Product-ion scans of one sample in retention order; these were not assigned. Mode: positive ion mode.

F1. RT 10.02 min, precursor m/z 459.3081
107.0848:2 174.9713:2 179.0801:2 187.0970:2 192.0347:4 197.1169:2 209.1653:2 215.0805:2 267.0042:2 291.0764:11 292.0836:3 347.1422:3 348.1446:3 403.2015:4 404.2032:2 457.3553:9 459.3095:100

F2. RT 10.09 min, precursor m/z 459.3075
457.3499:33 459.3072:100

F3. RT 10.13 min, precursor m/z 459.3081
120.0434:1 185.0806:2 238.1250:2 291.0834:2 401.2241:2 457.3490:33 459.3083:100

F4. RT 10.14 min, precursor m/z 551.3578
139.0786:18 167.0708:32 185.0817:96 186.0836:11 189.1232:11 217.1251:15 258.1503:21 262.1414:11 276.1593:57 282.2799:12 304.1595:16 322.1668:16 378.2278:56 379.2108:19 439.2286:11 491.3325:34 549.3415:16 551.3553:100

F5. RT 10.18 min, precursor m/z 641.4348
117.0909:20 132.1032:7 157.1236:9 175.1341:14 233.1773:11 234.1481:18 280.1558:30 281.1588:8 313.1971:11 371.2412:10 389.2511:21 390.2542:8 447.2933:25 477.3144:14 505.3328:23 563.3746:14 621.4147:12 641.4362:100

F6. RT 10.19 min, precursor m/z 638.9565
115.0743:16 117.0911:65 175.1328:36 186.1243:25 233.1750:43 280.1535:33 313.1982:29 331.2136:22 371.2430:29 389.2515:100 390.2489:17 445.2788:20 447.2936:81 448.2929:26 477.3127:20 505.3303:61 563.3773:58 621.4212:27

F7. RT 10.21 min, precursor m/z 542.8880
157.1236:100 175.1330:27 177.0892:45 215.1665:53 233.1738:37 240.1229:39 255.1461:27 258.1367:92 331.2535:31 370.2573:88 371.2419:55 429.2847:57 482.3817:78 483.3947:44 487.3249:29 527.3481:32 540.3058:29 540.5327:83

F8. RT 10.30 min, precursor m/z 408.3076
136.0717:7 137.0834:10 150.0863:13 164.1055:14 178.1201:32 179.1290:19 192.1303:7 193.1416:7 206.1113:7 206.1511:32 221.1752:9 224.1257:7 248.1645:9 250.1782:100 251.1799:18 266.1727:21 278.2181:8 406.3020:8

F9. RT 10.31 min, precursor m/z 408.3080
136.0723:14 137.0832:21 150.0894:22 164.1033:21 178.1202:36 192.1340:24 193.1430:6 206.1483:23 220.1707:12 221.1745:8 222.1834:8 248.1644:9 250.1785:100 251.0812:8 251.1810:18 266.1735:49 267.1768:9 295.1678:7

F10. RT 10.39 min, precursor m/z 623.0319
287.9463:5 289.9422:7 331.9538:11 351.9630:7 353.9537:5 393.9710:23 413.9766:17 415.9716:12 455.9875:20 457.9859:7 475.9933:24 477.9885:37 478.9891:4 540.0062:98 541.0124:9 558.0152:34 559.0197:4 623.0327:100

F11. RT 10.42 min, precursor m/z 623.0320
289.9436:6 331.9540:11 351.9587:11 353.9575:6 373.9691:4 393.9703:25 395.9660:5 413.9771:14 415.9734:14 455.9868:20 457.9833:7 475.9940:26 477.9891:41 478.9842:5 540.0061:99 541.0103:13 558.0159:34 623.0322:100

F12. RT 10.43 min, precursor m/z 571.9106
157.1232:100 215.1652:19 229.1570:38 241.0670:34 284.2967:34 311.2987:16 331.2475:16 371.2429:32 389.2540:15 411.2731:20 429.2861:45 470.3195:15 527.2994:16 563.3745:19 568.5634:31 569.2727:17 569.4373:24 569.5684:21

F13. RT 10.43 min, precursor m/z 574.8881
123.0431:8 157.1217:16 165.0913:7 190.1006:9 195.0706:8 223.0600:7 229.1537:20 239.0494:9 241.0690:17 292.1289:7 297.1285:8 315.1363:7 353.2200:8 371.2399:10 465.2543:10 572.0309:7 573.3836:10 574.8899:100

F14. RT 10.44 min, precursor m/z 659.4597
223.1415:18 269.1508:33 353.2066:27 357.2515:14 381.2762:19 389.2573:10 417.2718:15 443.3275:11 447.2882:13 448.3006:12 465.3257:19 495.2676:23 547.3317:20 551.3245:19 563.3770:11 599.4409:56 600.4477:19 659.4587:100

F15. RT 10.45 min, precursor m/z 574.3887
132.1017:12 157.1223:27 170.0560:4 173.0780:5 175.1309:5 187.1069:7 191.0893:5 215.1614:5 221.1779:6 229.1475:5 241.0692:7 242.0773:5 353.1205:5 353.2252:4 371.2437:12 469.3096:4 553.3569:5 574.3857:100

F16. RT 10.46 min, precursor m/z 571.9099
118.0890:41 132.1022:19 157.1218:100 158.1244:20 185.0849:23 215.1628:43 229.1557:26 241.0689:29 283.2617:29 284.2915:42 353.2245:30 371.2340:24 429.2734:20 527.3575:21 545.3689:18 568.5598:59 569.2609:21 569.5771:39

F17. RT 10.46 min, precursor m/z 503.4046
95.0891:5 97.1023:10 109.1033:5 116.0696:13 118.0873:31 119.0881:10 121.1027:11 131.0879:8 132.0951:5 175.1500:5 181.1607:6 193.1565:6 194.1635:6 199.1927:6 224.1279:5 501.3191:100 501.3836:6 501.4319:6

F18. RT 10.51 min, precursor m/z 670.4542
117.0934:18 175.1335:20 186.1233:16 282.2796:23 299.3076:17 313.1985:11 331.2103:14 371.2432:11 389.2489:31 390.2579:11 447.2911:36 448.2941:12 505.3365:29 506.3374:12 537.5345:37 563.3798:16 621.4209:15 670.4545:100

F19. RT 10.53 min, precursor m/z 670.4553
117.0893:7 175.1340:16 186.1226:10 233.1772:13 281.2965:12 282.2807:20 299.3057:20 331.2107:12 336.1437:8 389.2511:18 447.2932:28 448.2988:9 505.3324:16 537.5370:18 538.5326:9 563.3765:16 621.4174:10 670.4542:100

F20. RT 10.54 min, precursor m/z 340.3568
116.1032:4 120.0456:5 125.0942:4 134.0932:6 144.1364:7 153.1632:5 169.0480:6 195.1763:5 294.1674:9 296.1148:5 296.1534:5 296.1800:4 338.2847:73 340.3590:100

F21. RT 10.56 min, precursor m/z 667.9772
117.0908:50 175.1330:44 233.1751:47 281.2978:23 282.2795:27 299.3044:53 313.1947:31 331.2096:24 359.0276:20 389.2541:72 390.2557:19 447.2906:100 448.2913:27 503.3188:21 505.3358:53 537.5363:46 563.3738:59 621.4216:31

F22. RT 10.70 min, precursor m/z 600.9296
115.0738:46 132.0991:16 157.1244:100 159.1317:15 168.1009:15 175.1288:30 215.1619:39 233.1751:22 255.1506:16 263.1373:19 273.2052:14 291.2218:14 299.3034:15 331.2458:21 371.2403:28 429.2780:28 487.3221:21 527.3574:26

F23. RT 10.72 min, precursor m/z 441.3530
100.0790:2 123.0458:2 132.1021:4 152.0289:3 170.0298:3 177.1278:3 183.1436:3 185.0302:3 193.0695:2 195.1011:3 220.0707:2 238.1190:3 241.0537:3 271.2024:3 310.1187:14 311.0864:3 364.1884:2 441.3549:100

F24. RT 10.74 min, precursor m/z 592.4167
157.1220:77 191.1232:12 213.0782:57 233.1744:14 269.1310:16 282.1361:11 309.3321:34 310.3103:100 311.3155:27 327.3361:43 335.1441:12 416.2169:12 429.2804:22 480.2626:14 481.2793:16 534.3889:13 586.3851:17 589.4179:12

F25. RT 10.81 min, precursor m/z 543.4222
118.0860:4 120.0831:4 152.0413:4 167.1359:4 175.1448:4 207.1502:4 225.0236:4 229.1578:5 233.0883:4 245.0509:4 256.2635:5 257.0501:4 267.0842:4 284.2916:11 295.1333:4 313.1114:4 384.0741:4 543.4224:100

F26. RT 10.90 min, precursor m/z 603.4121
123.1132:13 151.1543:13 157.0804:11 163.1120:10 164.0789:9 227.0950:9 234.0916:8 239.1022:8 289.2577:10 315.1936:8 345.1750:8 364.3063:8 395.1634:8 490.3119:29 491.3111:11 600.4236:33 601.4233:24 601.5283:100

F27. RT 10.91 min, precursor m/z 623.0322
289.9450:8 291.9394:4 331.9537:10 351.9595:9 353.9595:4 393.9708:27 413.9784:20 415.9741:16 455.9873:21 457.9890:8 475.9929:24 477.9897:40 478.9895:5 540.0057:100 541.0098:15 558.0156:31 623.0317:99

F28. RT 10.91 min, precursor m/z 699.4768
117.0946:9 175.1353:25 215.1510:10 233.1747:21 255.1574:9 331.2115:14 371.2400:8 389.2536:32 390.2577:11 447.2905:36 505.3295:22 506.3377:18 563.3768:23 564.3742:8 621.4183:21 622.4183:15 679.4622:9 699.4770:100

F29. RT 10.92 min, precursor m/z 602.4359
123.0809:7 166.0885:9 183.1471:11 189.0881:5 207.1350:6 285.0724:5 295.1020:6 310.0978:5 342.1313:6 378.1880:13 427.3270:6 431.2751:6 488.3034:8 490.3112:28 491.3268:8 533.0068:5 533.3336:6 602.4357:100

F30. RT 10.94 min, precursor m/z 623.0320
289.9446:5 311.9471:4 331.9535:11 351.9587:6 371.9681:5 373.9614:5 393.9719:24 413.9764:14 415.9716:16 455.9923:18 475.9943:16 477.9906:34 478.9980:5 540.0059:100 541.0109:13 558.0168:32 559.0274:5 623.0330:99

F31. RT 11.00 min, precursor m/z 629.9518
99.0824:19 132.9899:11 157.1220:100 158.1277:11 215.1659:49 233.1764:24 235.1571:13 288.0889:11 291.2173:12 295.1891:11 353.2311:31 371.2411:20 389.2553:16 447.2804:17 487.3335:15 505.4294:12 585.4318:11 628.2316:11

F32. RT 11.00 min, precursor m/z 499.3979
109.1006:4 118.0884:4 146.1049:3 171.0399:3 173.0985:3 203.0517:4 230.2493:3 237.0823:3 251.0747:3 273.1860:6 301.0706:3 311.0640:4 366.1026:3 390.0158:3 395.1166:3 497.2007:3 497.3830:4 499.3947:100

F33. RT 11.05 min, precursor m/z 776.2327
167.0551:15 223.0648:54 224.0662:18 225.0468:18 281.0501:13 285.0065:22 297.0849:16 299.0620:67 300.0646:19 303.0176:17 355.0713:100 356.0725:43 357.0691:19 359.0295:46 360.0309:18 371.1011:25 373.0877:15 429.0853:21

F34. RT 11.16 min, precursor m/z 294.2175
125.0725:27 134.0948:9 137.0704:12 151.0898:6 162.0920:6 163.0588:6 174.0729:6 191.1070:6 193.1353:15 219.1470:7 221.1626:40 237.1219:10 238.1194:6 247.1469:46 249.1586:100 250.1630:14 292.2057:13 294.2174:38

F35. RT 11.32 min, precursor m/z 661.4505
117.0941:19 157.1258:40 158.1264:17 175.1314:23 197.0818:14 206.1376:15 226.0702:12 235.1757:12 244.1278:18 273.2101:15 353.2281:14 467.3678:12 489.3553:17 551.3304:22 595.2446:12 659.3292:16 659.5046:100 659.5825:13

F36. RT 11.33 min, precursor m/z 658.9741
117.0952:28 132.1057:47 133.0834:39 157.1228:100 158.1290:31 172.0357:29 184.0952:31 188.0766:28 215.1618:67 253.1075:29 255.1561:56 273.2029:28 295.1902:30 371.2409:66 383.2358:32 405.1949:40 546.3775:29 657.4497:35

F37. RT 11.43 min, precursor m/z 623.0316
168.0039:7 274.9319:7 289.9447:9 290.9303:8 291.9388:9 331.9518:11 351.9606:13 353.9592:7 393.9748:27 413.9777:15 415.9747:20 455.9874:22 475.9926:37 477.9909:42 540.0037:100 541.0046:11 558.0207:34 623.0347:92

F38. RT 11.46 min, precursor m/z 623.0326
289.9423:13 331.9546:10 333.9501:7 351.9626:13 371.9677:9 393.9697:26 395.9664:7 413.9729:13 415.9690:18 455.9875:25 475.9926:25 477.9876:57 478.9875:11 519.9981:7 540.0054:100 541.0129:7 558.0190:42 623.0321:86

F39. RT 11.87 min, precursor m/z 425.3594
133.0850:6 181.0083:5 184.0925:5 195.1158:5 210.0532:5 215.1123:5 215.1442:6 231.0624:4 312.1168:6 366.1491:8 423.1914:5 423.3019:5 425.3616:100

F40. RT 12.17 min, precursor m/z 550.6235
181.0813:6 210.1199:5 246.0735:5 277.1673:6 298.3456:10 511.0426:6 550.6266:100

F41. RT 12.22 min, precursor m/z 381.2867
112.0755:7 126.0897:17 154.9717:6 158.1372:9 180.1005:13 206.1150:10 211.1466:7 225.1622:15 234.1106:53 263.1378:25 279.1667:12 291.1732:53 292.1707:18 295.1900:7 336.2281:100 337.2307:16 379.2710:12 381.2875:100

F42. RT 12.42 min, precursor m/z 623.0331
179.0691:11 204.9756:9 289.9434:9 331.9542:29 341.1469:8 351.9616:16 355.2027:8 393.9153:9 413.9705:11 455.9996:12 475.9961:15 477.9910:24 540.0103:100 541.0109:17 558.0113:19 620.3921:8 621.4418:9 623.0302:94

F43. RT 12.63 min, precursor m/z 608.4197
167.0556:6 211.1008:6 239.0984:27 261.0950:4 268.9800:5 281.0507:7 285.0049:8 286.0695:4 295.1559:5 299.0620:7 301.0653:5 303.0142:7 355.0727:12 356.0712:10 415.0295:5 418.9902:4 606.4171:6 608.4189:100

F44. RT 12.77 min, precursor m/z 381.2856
126.0936:15 165.0820:9 178.1244:9 180.1042:22 206.1151:12 225.1591:21 234.1126:29 263.1364:10 265.1552:10 279.1698:18 291.1713:64 292.1789:16 295.1970:9 336.1437:9 336.2264:73 337.2341:32 379.1736:10 381.2837:100

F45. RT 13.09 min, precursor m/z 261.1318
135.0855:6 139.9897:6 149.0692:6 150.1094:7 160.0793:8 163.0738:8 164.0908:6 172.1354:6 176.0848:9 180.9995:6 189.0965:14 200.1137:7 202.1098:7 217.1051:7 218.1261:9 241.1304:6 243.1229:6 261.1301:100

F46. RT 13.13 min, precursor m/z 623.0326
289.9421:8 329.9588:5 331.9526:10 351.9634:8 353.9576:6 393.9704:18 413.9757:17 415.9714:17 455.9880:18 457.9846:5 475.9941:20 477.9880:38 478.9851:5 540.0048:100 541.0073:10 558.0139:31 559.0179:6 623.0317:94

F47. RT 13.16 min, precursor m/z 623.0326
125.9913:5 287.9467:4 289.9422:4 331.9539:12 351.9610:5 353.9542:4 393.9699:18 413.9793:10 415.9715:13 455.9881:17 457.9800:6 475.9937:19 477.9882:35 540.0054:91 541.0074:10 558.0166:31 623.0318:100

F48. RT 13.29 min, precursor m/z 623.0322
289.9419:7 329.9573:5 331.9538:12 351.9603:9 353.9565:6 373.9654:5 393.9705:24 413.9758:15 415.9721:14 455.9882:21 457.9829:7 475.9943:24 477.9889:39 478.9888:6 540.0063:100 541.0092:13 558.0160:32 623.0318:95

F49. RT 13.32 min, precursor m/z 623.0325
289.9428:7 329.9576:5 331.9543:13 333.9488:5 351.9600:9 353.9565:6 393.9706:22 413.9774:15 415.9741:16 455.9867:21 457.9848:7 475.9939:28 477.9884:38 478.9905:5 540.0062:100 541.0099:15 558.0169:34 623.0314:96

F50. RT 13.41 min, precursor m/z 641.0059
127.0865:14 225.0968:17 229.1601:14 289.9297:15 323.0298:14 370.8595:14 386.1047:13 429.1917:14 460.4925:14 470.4301:15 471.8800:24 480.1834:16 543.7229:13 547.7977:13 602.0258:100 603.0187:29 622.0267:71 640.9991:16

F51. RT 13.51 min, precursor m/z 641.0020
97.0279:10 152.0550:15 155.0743:10 215.1515:11 245.1431:10 343.1156:10 365.8668:10 386.0216:10 400.8469:11 492.1046:11 493.2623:10 495.5880:12 510.7563:10 542.8674:10 560.9590:10 602.0206:100 603.0216:13 622.0363:29

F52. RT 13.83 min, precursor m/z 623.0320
287.9478:5 289.9435:7 290.9269:5 331.9525:12 333.9497:5 351.9588:8 393.9706:23 395.9694:5 413.9766:14 415.9719:13 455.9876:18 457.9838:7 475.9940:22 477.9889:41 540.0062:100 541.0081:12 558.0165:33 623.0317:95

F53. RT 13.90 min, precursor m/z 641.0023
435.8151:15 499.9156:15 602.0231:100 603.0242:35 604.0267:14 641.0058:23

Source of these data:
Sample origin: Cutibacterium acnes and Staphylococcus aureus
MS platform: maXis
Material: culture XAD16 extract
Treatment: coculture
Setting: anaerobic
Medium: BHI with XAD16
Method: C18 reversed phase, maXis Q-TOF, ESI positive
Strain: KPA171202 and JE2
Extract: methanol-water (4:1)
Study: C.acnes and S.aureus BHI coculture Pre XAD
